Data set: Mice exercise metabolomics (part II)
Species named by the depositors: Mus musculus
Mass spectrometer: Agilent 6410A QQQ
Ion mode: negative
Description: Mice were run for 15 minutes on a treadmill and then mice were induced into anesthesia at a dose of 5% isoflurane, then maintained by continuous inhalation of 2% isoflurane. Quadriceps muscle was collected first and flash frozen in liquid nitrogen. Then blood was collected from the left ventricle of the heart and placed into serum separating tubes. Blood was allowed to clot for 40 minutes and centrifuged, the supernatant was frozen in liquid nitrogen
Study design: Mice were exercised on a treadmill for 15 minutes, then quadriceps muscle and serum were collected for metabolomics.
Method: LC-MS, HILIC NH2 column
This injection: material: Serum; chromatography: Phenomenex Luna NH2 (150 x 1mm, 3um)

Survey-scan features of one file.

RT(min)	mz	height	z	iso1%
4.85	325.182	7.5e3	1	24
4.87	164.074	3.8e5	-	-
4.87	147.048	2.3e4	-	-
4.87	1151.706	1.7e4	1	64
4.90	165.087	5.8e4	1	11
4.92	230.016	3.8e4	1	12
4.92	383.150	9.1e3	1	25
4.94	292.100	1.9e4	1	24
4.94	364.190	1.1e4	1	31
4.94	159.105	8.1e3	-	-
4.95	203.086	3.1e5	1	13
4.95	599.322	3.9e4	1	31
4.95	277.162	7.6e3	1	18
4.97	129.058	2.8e5	-	-
4.97	143.110	6.9e4	1	10
4.97	449.256	2.8e4	1	29
4.97	130.065	2.2e4	-	-
4.97	810.530	2.1e4	1	47
4.97	429.164	1.2e4	1	28
4.97	407.178	1.2e4	1	27
4.97	460.189	9.7e3	-	-
4.99	181.994	1.3e4	-	-
5.00	498.291	3.0e4	1	31
5.02	619.291	4.8e4	1	35
5.02	385.172	1.9e4	-	-
5.02	597.306	1.8e4	1	29
5.02	788.545	1.1e4	1	46
5.02	387.185	8.9e3	1	23
5.04	148.047	4.5e4	1	8
5.07	595.291	2.2e4	1	30
5.07	141.095	8.0e3	-	-
5.07	225.072	7.4e3	1	16
5.09	137.028	1.0e5	1	8
5.17	316.120	7.4e3	-	-
5.17	61.992	7.1e3	-	-
5.27	169.071	9.0e3	-	-
5.29	170.077	2.5e4	-	-
5.29	185.101	1.5e4	1	16
5.29	115.077	9.9e3	-	-
5.32	130.057	1.1e4	-	-
5.40	131.075	7.8e3	-	-
5.44	182.051	8.3e3	-	-
5.65	135.036	2.9e4	-	-
5.74	448.311	3.3e4	1	33
5.74	172.961	1.0e4	-	-
5.94	117.060	2.2e4	1	6
5.95	391.288	8.8e3	-	-
6.07	172.962	1.2e4	-	-
6.07	154.950	7.5e3	1	15
6.12	255.237	1.9e4	-	-
6.19	207.074	2.1e4	-	-
6.22	175.045	3.5e4	-	-
6.37	207.070	2.1e4	-	-
6.37	172.959	1.1e4	-	-
6.37	202.050	8.4e3	-	-
6.44	180.068	1.1e5	1	11
6.57	178.053	1.4e4	-	-
6.75	124.008	1.3e5	-	-
6.75	271.005	1.2e4	-	-
6.80	255.233	1.8e4	1	20
6.84	263.107	1.1e4	-	-
7.22	118.051	2.0e4	-	-
7.24	131.082	1.6e4	1	10
7.24	174.088	1.4e4	-	-
7.45	146.065	1.0e4	1	17
7.47	127.051	1.6e4	-	-
7.49	128.037	6.9e3	-	-
7.50	145.062	1.7e5	-	-
7.50	292.059	1.9e4	1	13
7.54	313.114	2.3e4	-	-
7.57	167.044	2.4e4	1	9
7.74	156.028	7.0e3	-	-
7.77	227.066	1.6e4	-	-
7.80	203.020	7.2e3	-	-
7.87	203.023	7.4e3	-	-
7.92	410.988	7.6e3	-	-
7.99	427.018	7.1e3	-	-
8.02	345.016	1.1e4	-	-
8.02	200.054	7.0e3	-	-
8.05	127.002	2.1e4	-	-
8.07	118.053	8.1e3	-	-
8.09	59.015	4.5e4	1	3
8.09	305.024	4.4e4	1	10
8.10	373.011	1.1e4	-	-
8.12	387.027	4.5e4	-	-
8.14	141.018	2.2e5	-	-
8.14	175.045	1.9e4	-	-
8.14	551.032	1.6e4	1	21
8.14	633.032	9.3e3	1	26
8.14	291.008	7.9e3	-	-
8.15	469.029	2.6e4	1	16
8.17	223.021	2.4e4	-	-
8.17	455.014	7.7e3	-	-
8.19	142.021	1.1e4	-	-
8.22	526.987	1.2e4	-	-
8.29	444.985	1.5e4	-	-
8.30	280.979	1.3e4	-	-
8.32	118.971	1.6e4	-	-
8.32	417.037	1.2e4	-	-
8.32	608.988	8.4e3	-	-
